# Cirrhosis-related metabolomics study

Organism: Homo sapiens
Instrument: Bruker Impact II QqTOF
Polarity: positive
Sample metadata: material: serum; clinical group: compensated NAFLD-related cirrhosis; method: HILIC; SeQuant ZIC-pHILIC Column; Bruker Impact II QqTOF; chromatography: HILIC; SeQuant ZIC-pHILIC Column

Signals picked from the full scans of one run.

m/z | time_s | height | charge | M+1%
428.283 | 230 | 1.6e3 | - | -
689.988 | 230 | 1.3e3 | - | -
771.151 | 230 | 1.2e3 | - | -
731.186 | 230 | 1.2e3 | - | -
454.300 | 230 | 1.1e3 | - | -
72.084 | 230 | 1.1e3 | - | -
707.002 | 230 | 9.8e2 | - | -
810.822 | 230 | 8.9e2 | - | -
665.472 | 230 | 8.8e2 | - | -
812.973 | 230 | 8.7e2 | - | -
459.258 | 233 | 2.3e3 | - | -
733.723 | 233 | 1.6e3 | - | -
733.922 | 233 | 1.4e3 | - | -
111.059 | 233 | 1.3e3 | - | -
743.526 | 233 | 1.3e3 | - | -
731.355 | 233 | 1.2e3 | - | -
199.139 | 233 | 1.2e3 | - | -
710.508 | 233 | 1.2e3 | - | -
750.532 | 233 | 1.1e3 | - | -
829.585 | 233 | 1.1e3 | - | -
756.031 | 233 | 1.0e3 | - | -
393.243 | 236 | 2.3e3 | - | -
476.285 | 236 | 1.9e3 | - | -
768.546 | 236 | 1.8e3 | - | -
795.363 | 236 | 1.7e3 | - | -
139.117 | 236 | 1.6e3 | - | -
726.520 | 236 | 1.4e3 | - | -
791.767 | 236 | 1.4e3 | - | -
737.122 | 236 | 1.3e3 | - | -
827.576 | 236 | 1.3e3 | - | -
391.217 | 236 | 1.2e3 | - | -
701.302 | 236 | 1.2e3 | - | -
751.732 | 236 | 1.1e3 | - | -
689.826 | 236 | 1.1e3 | - | -
823.789 | 236 | 1.1e3 | - | -
883.623 | 236 | 9.3e2 | - | -
679.985 | 236 | 8.9e2 | - | -
797.965 | 239 | 1.9e3 | - | -
756.939 | 239 | 1.8e3 | - | -
759.942 | 239 | 1.8e3 | - | -
234.140 | 239 | 1.4e3 | - | -
815.177 | 239 | 1.3e3 | - | -
727.914 | 239 | 1.2e3 | - | -
718.846 | 239 | 1.2e3 | - | -
748.196 | 239 | 1.2e3 | - | -
700.315 | 239 | 1.1e3 | - | -
716.678 | 239 | 1.1e3 | - | -
856.598 | 239 | 1.1e3 | - | -
116.075 | 239 | 1.0e3 | - | -
728.853 | 239 | 1.0e3 | - | -
621.310 | 239 | 9.6e2 | - | -
725.313 | 239 | 9.5e2 | - | -
188.134 | 242 | 2.2e3 | - | -
748.336 | 242 | 2.0e3 | - | -
788.963 | 242 | 1.9e3 | - | -
807.569 | 242 | 1.9e3 | - | -
835.593 | 242 | 1.7e3 | 2 | 67
794.567 | 242 | 1.7e3 | - | -
763.342 | 242 | 1.6e3 | - | -
690.487 | 242 | 1.5e3 | - | -
712.004 | 242 | 1.5e3 | - | -
391.220 | 242 | 1.4e3 | - | -
823.986 | 242 | 1.4e3 | - | -
862.409 | 242 | 1.3e3 | - | -
905.634 | 242 | 1.3e3 | - | -
827.385 | 242 | 1.2e3 | - | -
728.685 | 242 | 1.1e3 | - | -
746.029 | 242 | 1.1e3 | - | -
736.193 | 242 | 1.1e3 | - | -
858.103 | 242 | 1.1e3 | - | -
704.666 | 242 | 9.9e2 | 3 | 98
672.815 | 242 | 9.4e2 | - | -
697.164 | 242 | 9.2e2 | - | -
574.155 | 245 | 2.5e3 | - | -
789.558 | 245 | 2.2e3 | - | -
765.744 | 245 | 1.9e3 | - | -
780.356 | 245 | 1.8e3 | - | -
771.948 | 245 | 1.8e3 | - | -
809.775 | 245 | 1.8e3 | - | -
754.138 | 245 | 1.8e3 | - | -
809.974 | 245 | 1.8e3 | - | -
769.146 | 245 | 1.8e3 | - | -
803.770 | 245 | 1.7e3 | - | -
742.526 | 245 | 1.7e3 | - | -
774.352 | 245 | 1.7e3 | - | -
757.338 | 245 | 1.7e3 | - | -
739.525 | 245 | 1.7e3 | - | -
794.766 | 245 | 1.7e3 | - | -
762.944 | 245 | 1.7e3 | - | -
788.765 | 245 | 1.5e3 | - | -
817.982 | 245 | 1.5e3 | - | -
807.173 | 245 | 1.4e3 | - | -
788.957 | 245 | 1.4e3 | - | -
724.717 | 245 | 1.4e3 | - | -
731.116 | 245 | 1.4e3 | - | -
730.515 | 245 | 1.4e3 | - | -
850.204 | 245 | 1.3e3 | - | -
814.979 | 245 | 1.2e3 | - | -
725.118 | 245 | 1.2e3 | - | -
767.543 | 245 | 1.1e3 | - | -
